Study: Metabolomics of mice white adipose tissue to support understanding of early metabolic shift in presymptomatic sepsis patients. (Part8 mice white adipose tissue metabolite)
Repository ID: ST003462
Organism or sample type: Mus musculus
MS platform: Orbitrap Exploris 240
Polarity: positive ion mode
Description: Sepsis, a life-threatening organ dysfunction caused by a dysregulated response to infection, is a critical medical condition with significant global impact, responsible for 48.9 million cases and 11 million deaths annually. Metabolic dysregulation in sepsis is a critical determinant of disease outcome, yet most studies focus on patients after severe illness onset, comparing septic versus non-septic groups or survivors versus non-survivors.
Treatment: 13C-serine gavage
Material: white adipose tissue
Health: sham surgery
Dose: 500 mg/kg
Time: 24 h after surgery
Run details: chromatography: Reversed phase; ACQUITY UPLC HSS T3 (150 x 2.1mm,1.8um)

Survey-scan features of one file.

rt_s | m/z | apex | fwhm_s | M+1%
338 | 380.709 | 1.1e6 | 3 | 42
338 | 242.150 | 5.6e5 | 3 | -
338 | 529.335 | 5.4e5 | 3 | 25
338 | 401.748 | 3.9e5 | 3 | -
338 | 265.171 | 3.6e5 | 3 | 32
338 | 451.266 | 3.6e5 | 3 | -
338 | 282.142 | 2.9e5 | 3 | -
338 | 261.127 | 2.0e5 | 3 | -
338 | 381.086 | 1.9e5 | 3 | -
338 | 222.149 | 1.9e5 | 4 | -
338 | 432.225 | 1.9e5 | 3 | -
338 | 413.023 | 1.7e5 | 3 | -
338 | 801.251 | 1.6e5 | 3 | -
338 | 203.139 | 1.4e6 | 3 | -
338 | 302.219 | 8.6e5 | 3 | -
338 | 283.129 | 6.6e5 | 3 | -
338 | 512.289 | 3.7e5 | 3 | 73
338 | 339.693 | 2.7e5 | 3 | 40
338 | 517.767 | 2.1e5 | 3 | -
338 | 688.156 | 2.0e5 | 6 | 26
338 | 157.134 | 1.6e5 | 3 | -
338 | 801.452 | 1.6e5 | 3 | -
339 | 316.212 | 1.2e6 | 3 | -
339 | 472.240 | 7.4e5 | 3 | 20
339 | 275.100 | 5.8e5 | 3 | -
339 | 290.171 | 5.7e5 | 3 | -
339 | 136.076 | 4.3e5 | 3 | -
339 | 530.264 | 4.0e5 | 4 | 56
339 | 494.766 | 2.3e5 | 3 | -
339 | 312.153 | 2.2e5 | 3 | -
339 | 374.203 | 2.1e5 | 3 | -
339 | 396.186 | 1.6e5 | 3 | -
339 | 301.169 | 1.6e5 | 3 | -
339 | 478.782 | 1.5e5 | 3 | 65
340 | 315.706 | 8.2e5 | 3 | -
340 | 359.229 | 6.7e5 | 3 | -
340 | 785.450 | 4.5e5 | 4 | -
340 | 471.259 | 3.7e5 | 3 | -
340 | 785.286 | 2.9e5 | 3 | 95
340 | 673.246 | 2.7e5 | 3 | -
340 | 471.510 | 2.4e5 | 3 | -
340 | 673.389 | 2.3e5 | 4 | -
340 | 628.010 | 2.1e5 | 3 | 108
340 | 366.213 | 2.0e5 | 7 | -
340 | 445.756 | 1.8e5 | 3 | 46
340 | 417.246 | 5.6e5 | 3 | 17
340 | 483.772 | 5.3e5 | 3 | 65
340 | 319.140 | 4.7e5 | 3 | -
340 | 533.646 | 4.7e5 | 3 | 92
340 | 286.176 | 4.6e5 | 3 | -
340 | 304.187 | 4.5e5 | 3 | -
340 | 151.096 | 4.4e5 | 5 | -
340 | 331.234 | 3.8e5 | 3 | -
340 | 637.821 | 2.9e5 | 3 | 56
340 | 359.213 | 2.8e5 | 3 | 37
340 | 303.132 | 2.6e5 | 3 | -
340 | 571.988 | 2.6e5 | 3 | 95
340 | 785.787 | 2.5e5 | 3 | -
340 | 465.743 | 2.5e5 | 4 | 28
340 | 318.202 | 2.0e5 | 3 | -
340 | 673.532 | 1.9e5 | 4 | -
340 | 221.642 | 1.8e5 | 3 | -
340 | 673.676 | 1.7e5 | 3 | -
340 | 942.341 | 1.6e5 | 3 | -
340 | 466.262 | 1.5e5 | 3 | -
341 | 265.645 | 1.3e6 | 3 | 25
341 | 89.060 | 1.2e6 | 3 | -
341 | 133.086 | 1.1e6 | 3 | -
341 | 475.312 | 1.1e6 | 3 | 43
341 | 398.142 | 9.6e5 | 3 | 20
341 | 217.105 | 6.0e5 | 3 | -
341 | 401.287 | 5.4e5 | 3 | -
341 | 177.112 | 4.5e5 | 3 | -
341 | 201.123 | 3.4e5 | 5 | -
341 | 530.284 | 2.6e5 | 3 | -
341 | 107.070 | 2.5e5 | 5 | -
341 | 409.221 | 2.3e5 | 3 | -
341 | 383.229 | 2.1e5 | 4 | -
341 | 331.198 | 2.1e5 | 3 | -
341 | 328.169 | 1.9e5 | 3 | -
341 | 379.211 | 1.7e5 | 3 | -
341 | 549.780 | 1.7e5 | 2 | 69
341 | 354.166 | 1.6e5 | 3 | -
342 | 494.261 | 1.1e6 | 3 | 24
342 | 189.123 | 7.1e5 | 3 | -
342 | 241.116 | 5.8e5 | 3 | -
342 | 359.240 | 5.8e5 | 3 | -
342 | 324.155 | 4.9e5 | 3 | -
342 | 132.102 | 3.9e5 | 6 | -
342 | 143.118 | 3.8e5 | 3 | -
342 | 274.176 | 3.5e5 | 3 | -
342 | 514.262 | 3.4e5 | 2 | -
342 | 292.133 | 3.2e5 | 3 | -
342 | 378.169 | 3.1e5 | 3 | -
342 | 173.128 | 2.9e5 | 3 | -
342 | 464.770 | 2.7e5 | 3 | 55
342 | 389.251 | 2.7e5 | 3 | -
342 | 241.215 | 2.2e5 | 3 | -
342 | 185.128 | 1.9e5 | 3 | -
342 | 362.192 | 1.7e5 | 3 | -
342 | 459.293 | 1.6e5 | 5 | -
342 | 395.561 | 1.5e6 | 3 | 66
342 | 437.250 | 6.4e5 | 3 | 25
342 | 377.146 | 5.9e5 | 3 | -
342 | 494.746 | 4.7e5 | 3 | 45
342 | 418.907 | 4.0e5 | 3 | 67
342 | 347.680 | 3.8e5 | 3 | -
342 | 480.714 | 3.7e5 | 3 | 56
342 | 592.838 | 3.6e5 | 3 | 76
342 | 402.235 | 2.4e5 | 3 | -
342 | 694.352 | 2.4e5 | 3 | -
342 | 627.857 | 2.1e5 | 3 | -
342 | 766.760 | 1.7e5 | 2 | 88
343 | 402.271 | 7.6e5 | 3 | 21
343 | 334.197 | 2.5e5 | 3 | -
343 | 604.330 | 1.5e5 | 3 | -
344 | 233.150 | 1.1e6 | 3 | -
344 | 306.197 | 3.7e5 | 2 | -
344 | 664.153 | 3.1e5 | 3 | -
344 | 379.234 | 3.0e5 | 2 | -
344 | 348.177 | 2.9e5 | 3 | -
344 | 663.903 | 1.8e5 | 2 | 131
344 | 531.524 | 1.7e5 | 3 | -
344 | 615.003 | 1.5e5 | 4 | 109
344 | 330.202 | 9.8e5 | 3 | -
344 | 444.241 | 8.1e5 | 3 | 42
344 | 229.118 | 7.0e5 | 3 | -
344 | 268.127 | 6.9e5 | 3 | -
344 | 72.081 | 4.9e5 | 3 | -
344 | 382.161 | 3.7e5 | 3 | -
344 | 340.198 | 3.5e5 | 3 | -
344 | 228.134 | 3.3e5 | 3 | -
344 | 321.882 | 3.1e5 | 3 | 44
344 | 225.121 | 3.0e5 | 3 | -
344 | 104.071 | 2.1e5 | 3 | -
344 | 395.229 | 1.8e5 | 5 | -
344 | 212.092 | 1.7e5 | 3 | -
344 | 317.182 | 1.6e5 | 5 | -
345 | 380.193 | 6.3e5 | 3 | 43
345 | 406.201 | 4.0e5 | 3 | -
345 | 343.531 | 3.0e5 | 3 | 64
345 | 349.154 | 2.0e5 | 4 | -
345 | 354.079 | 1.9e5 | 3 | -
345 | 505.227 | 1.6e5 | 3 | -
346 | 373.281 | 9.6e5 | 3 | 19
346 | 558.325 | 6.7e5 | 3 | -
346 | 256.850 | 5.6e5 | 3 | 47
346 | 412.735 | 5.3e5 | 3 | 45
346 | 300.170 | 2.9e5 | 3 | -
346 | 300.202 | 2.7e5 | 3 | -
346 | 615.283 | 2.6e5 | 3 | 70
346 | 345.250 | 2.4e5 | 5 | -
346 | 494.265 | 7.1e5 | 4 | 50
346 | 505.256 | 2.9e5 | 3 | -
347 | 261.145 | 1.0e6 | 3 | -
347 | 360.213 | 6.1e5 | 3 | 14
347 | 595.325 | 5.0e5 | 3 | -
347 | 528.995 | 4.2e5 | 3 | 104
347 | 279.134 | 3.1e5 | 3 | -
347 | 487.255 | 2.5e5 | 3 | -
347 | 450.750 | 2.3e5 | 3 | -
347 | 365.182 | 1.8e5 | 3 | -
347 | 304.187 | 1.8e5 | 3 | -
347 | 793.490 | 1.8e5 | 3 | -
347 | 664.786 | 1.6e5 | 3 | 65
347 | 549.752 | 1.5e5 | 3 | -
348 | 282.142 | 1.2e6 | 3 | -
348 | 258.074 | 7.8e5 | 3 | -
348 | 184.097 | 6.8e5 | 3 | -
348 | 288.192 | 5.7e5 | 5 | -
348 | 423.224 | 5.2e5 | 3 | -
348 | 415.737 | 4.9e5 | 3 | 42
348 | 292.132 | 4.5e5 | 3 | -
348 | 382.197 | 3.6e5 | 4 | -
348 | 657.873 | 2.9e5 | 3 | -
348 | 213.160 | 2.2e5 | 6 | -
348 | 573.780 | 2.2e5 | 3 | 46
348 | 393.225 | 2.1e5 | 4 | -
348 | 629.670 | 2.0e5 | 3 | 74
348 | 499.984 | 1.9e5 | 3 | 113
348 | 320.127 | 1.9e5 | 3 | -
348 | 331.198 | 1.8e5 | 5 | -
348 | 290.171 | 1.7e5 | 3 | -
348 | 147.076 | 1.5e5 | 3 | -
348 | 508.293 | 1.5e5 | 3 | -
348 | 120.081 | 7.4e5 | 6 | -
348 | 269.159 | 4.5e5 | 5 | -
348 | 371.716 | 4.5e5 | 3 | 16
348 | 499.275 | 4.1e5 | 3 | -
348 | 352.187 | 3.4e5 | 3 | -
348 | 474.238 | 3.4e5 | 3 | -
348 | 476.290 | 3.3e5 | 3 | -
348 | 333.156 | 3.1e5 | 3 | -
348 | 721.866 | 2.9e5 | 3 | 83
348 | 259.105 | 2.8e5 | 3 | -
348 | 401.239 | 2.6e5 | 3 | -
348 | 750.377 | 2.2e5 | 3 | -
348 | 457.732 | 1.8e5 | 3 | -
349 | 517.275 | 8.3e5 | 3 | 68
349 | 393.253 | 7.6e5 | 3 | 39
